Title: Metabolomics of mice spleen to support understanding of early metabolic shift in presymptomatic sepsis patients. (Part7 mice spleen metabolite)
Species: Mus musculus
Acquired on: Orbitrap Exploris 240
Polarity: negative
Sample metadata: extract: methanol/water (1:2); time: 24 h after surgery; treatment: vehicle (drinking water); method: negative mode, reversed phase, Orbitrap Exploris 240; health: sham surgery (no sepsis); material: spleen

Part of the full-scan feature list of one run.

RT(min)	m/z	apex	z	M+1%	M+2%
8.81	647.206	1.2e5	-	-	-
8.81	793.135	1.1e5	1	31	-
8.81	469.264	1.0e5	-	-	-
8.81	737.497	9.3e4	-	-	-
8.81	611.156	8.6e4	-	-	-
8.81	553.211	8.0e4	-	-	-
8.81	557.198	7.5e4	-	-	-
8.81	530.204	7.4e4	-	-	-
8.81	615.195	7.1e4	-	-	-
8.81	555.196	6.3e4	-	-	-
8.81	829.186	6.1e4	-	-	-
8.81	633.226	5.9e4	-	-	-
8.81	574.225	5.4e4	-	-	-
8.81	839.140	5.3e4	-	-	-
8.81	340.203	5.0e4	-	-	-
8.81	141.936	5.0e4	-	-	-
8.81	187.098	4.8e4	-	-	-
8.81	131.944	4.7e4	-	-	-
8.81	187.936	4.4e4	-	-	-
8.82	579.218	2.8e5	1	36	-
8.82	615.268	2.2e5	1	43	-
8.82	620.223	1.5e5	1	38	-
8.82	703.166	1.3e5	1	70	60
8.82	549.201	1.2e5	-	-	-
8.82	203.087	1.0e5	-	-	-
8.82	687.194	1.0e5	-	-	-
8.82	573.218	7.4e4	-	-	-
8.82	570.210	7.3e4	-	-	-
8.82	629.220	6.7e4	-	-	-
8.82	647.132	6.7e4	-	-	-
8.82	442.166	6.2e4	-	-	-
8.82	293.179	6.1e4	-	-	-
8.82	203.074	5.9e4	-	-	-
8.82	178.904	5.3e4	-	-	-
8.82	655.166	5.1e4	-	-	-
8.82	305.870	4.8e4	-	-	-
8.83	255.929	1.5e5	-	-	-
8.83	455.187	1.1e5	-	-	-
8.83	677.238	1.1e5	-	-	-
8.83	544.204	7.8e4	-	-	-
8.83	561.174	6.3e4	-	-	-
8.83	755.180	6.3e4	-	-	-
8.83	614.187	5.5e4	-	-	-
8.83	189.940	4.9e4	-	-	-
8.83	248.922	4.4e4	-	-	-
8.85	446.161	1.6e5	-	-	-
8.85	393.250	1.1e5	-	-	-
8.86	436.132	1.6e5	-	-	-
8.86	445.149	7.4e4	-	-	-
8.87	394.152	1.1e5	-	-	-
8.87	377.162	9.4e4	-	-	-
8.87	270.971	4.7e4	-	-	-
8.88	219.951	9.1e4	-	-	-
8.89	223.901	9.4e4	-	-	-
8.93	544.997	1.6e5	1	31	-
8.93	530.025	7.8e4	-	-	-
8.93	513.960	5.6e4	-	-	-
8.94	600.007	7.3e4	-	-	-
8.94	102.934	7.0e4	-	-	-
8.96	339.807	5.3e4	-	-	-
8.96	206.855	5.1e4	-	-	-
8.97	379.156	3.0e5	1	24	-
8.97	447.144	1.5e5	-	-	-
8.97	396.146	1.2e5	-	-	-
8.97	457.099	9.4e4	-	-	-
8.97	661.062	7.6e4	-	-	-
8.97	515.131	5.1e4	-	-	-
8.97	297.925	4.7e4	-	-	-
8.98	593.074	5.9e4	-	-	-
8.98	327.831	4.6e4	-	-	-
8.98	257.920	4.5e4	-	-	-
8.99	223.901	9.8e4	-	-	-
8.99	283.856	4.5e4	-	-	-
9.00	525.087	9.2e4	-	-	-
9.04	452.923	5.2e4	-	-	-
9.05	398.072	1.3e5	-	-	-
9.05	431.107	6.9e4	-	-	-
9.06	408.101	2.2e5	-	-	-
9.06	418.130	1.5e5	-	-	-
9.06	400.069	7.2e4	-	-	-
9.06	438.178	7.0e4	-	-	-
9.06	102.934	6.8e4	-	-	-
9.06	410.097	6.3e4	-	-	-
9.06	523.774	4.9e4	-	-	-
9.07	393.250	4.2e5	1	23	-
9.07	482.138	1.2e5	-	-	-
9.07	489.175	4.7e4	-	-	-
9.07	480.140	4.7e4	-	-	-
9.09	495.115	2.4e5	1	20	40
9.09	459.139	2.4e5	1	25	-
9.09	514.148	1.4e5	-	-	-
9.09	417.208	5.9e4	-	-	-
9.09	383.221	5.9e4	-	-	-
9.09	434.137	5.8e4	-	-	-
9.09	738.023	5.5e4	-	-	-
9.09	444.166	5.1e4	-	-	-
9.10	550.126	7.1e4	-	-	-
9.10	476.104	6.2e4	-	-	-
9.10	463.151	4.4e4	-	-	-
9.11	212.911	1.1e5	-	-	-
9.11	241.914	5.9e4	-	-	-
9.11	402.867	5.2e4	-	-	-
9.12	223.901	9.5e4	-	-	-
9.13	619.767	5.6e4	-	-	-
9.14	443.332	1.6e5	-	-	-
9.14	542.249	8.3e4	-	-	-
9.14	522.192	5.2e4	-	-	-
9.15	532.220	9.6e4	-	-	-
9.15	102.934	7.3e4	-	-	-
9.15	455.188	5.9e4	-	-	-
9.15	278.890	4.4e4	-	-	-
9.16	219.951	1.0e5	-	-	-
9.17	293.179	4.7e4	-	-	-
9.19	557.202	9.4e4	-	-	-
9.19	567.157	4.9e4	-	-	-
9.20	489.214	1.7e5	1	27	-
9.20	506.205	1.1e5	-	-	-
9.20	624.754	4.7e4	-	-	-
9.20	398.887	4.5e4	3	76	-
9.21	598.854	5.1e4	-	-	-
9.21	406.121	4.7e4	-	-	-
9.22	223.901	1.0e5	-	-	-
9.22	102.933	7.6e4	-	-	-
9.22	327.831	5.7e4	-	-	-
9.22	288.936	4.7e4	-	-	-
9.22	416.150	4.5e4	-	-	-
9.26	408.101	4.1e5	1	15	31
9.26	421.079	2.0e5	-	-	-
9.26	418.130	1.1e5	-	-	-
9.26	373.204	1.0e5	-	-	-
9.26	431.107	7.5e4	-	-	-
9.26	564.060	6.5e4	-	-	-
9.26	490.132	4.8e4	-	-	-
9.27	480.103	1.0e5	1	36	35
9.27	434.049	9.8e4	-	-	-
9.27	510.133	9.2e4	-	-	-
9.27	402.066	8.8e4	-	-	-
9.27	436.046	8.7e4	-	-	-
9.27	470.074	8.2e4	-	-	-
9.27	699.962	7.6e4	-	-	-
9.27	520.162	7.3e4	-	-	-
9.27	423.075	7.1e4	-	-	-
9.27	472.071	5.5e4	-	-	-
9.27	476.088	4.7e4	-	-	-
9.28	709.991	1.5e5	1	40	27
9.31	250.145	8.0e4	-	-	-
9.32	371.292	8.9e4	-	-	-
9.33	462.878	1.1e5	-	-	-
9.34	219.951	9.4e4	-	-	-
9.34	102.934	7.6e4	-	-	-
9.34	589.762	6.7e4	-	-	-
9.34	793.690	4.8e4	-	-	-
9.36	393.894	5.5e4	-	-	-
9.37	524.775	5.0e4	-	-	-
9.38	212.921	4.7e4	-	-	-
9.39	175.962	6.0e4	-	-	-
9.40	503.227	4.7e4	-	-	-
9.42	361.166	6.7e4	-	-	-
9.42	486.161	4.8e4	-	-	-
9.42	784.056	4.7e4	-	-	-
9.43	529.306	3.1e5	1	27	-
9.43	505.173	1.2e5	1	40	37
9.43	515.202	8.0e4	-	-	-
9.43	378.157	6.1e4	-	-	-
9.43	554.169	5.4e4	-	-	-
9.44	482.166	3.9e5	1	23	56
9.44	134.895	1.4e5	-	-	-
9.44	518.143	8.3e4	-	-	-
9.44	385.163	5.5e4	-	-	-
9.44	529.147	5.2e4	-	-	-
9.44	131.944	5.1e4	-	-	-
9.44	520.140	4.9e4	-	-	-
9.45	393.172	2.9e5	1	22	-
9.45	492.195	2.6e5	1	36	36
9.45	502.224	1.3e5	-	-	-
9.45	471.115	1.2e5	-	-	-
9.45	410.162	1.1e5	-	-	-
9.45	560.183	4.4e4	-	-	-
9.46	461.160	1.3e5	-	-	-
9.46	539.103	8.5e4	-	-	-
9.46	794.085	7.6e4	1	49	-
9.46	675.078	7.0e4	-	-	-
9.46	224.909	5.4e4	-	-	-
9.46	564.197	5.3e4	-	-	-
9.46	278.890	4.8e4	-	-	-
9.47	102.933	8.0e4	-	-	-
9.47	607.090	6.0e4	-	-	-
9.48	219.951	9.7e4	-	-	-
9.49	573.332	1.9e5	1	34	-
9.51	142.929	5.0e4	-	-	-
9.53	660.824	5.3e4	-	-	-
9.55	617.358	1.0e5	1	52	-
9.56	102.934	7.8e4	-	-	-
9.58	661.384	9.5e4	-	-	-
9.59	666.060	6.3e4	-	-	-
9.60	200.859	9.5e4	-	-	-
9.60	241.914	8.8e4	-	-	-
9.60	312.836	6.1e4	-	-	-
9.60	83.931	5.4e4	-	-	-
9.60	397.138	5.3e4	-	-	-
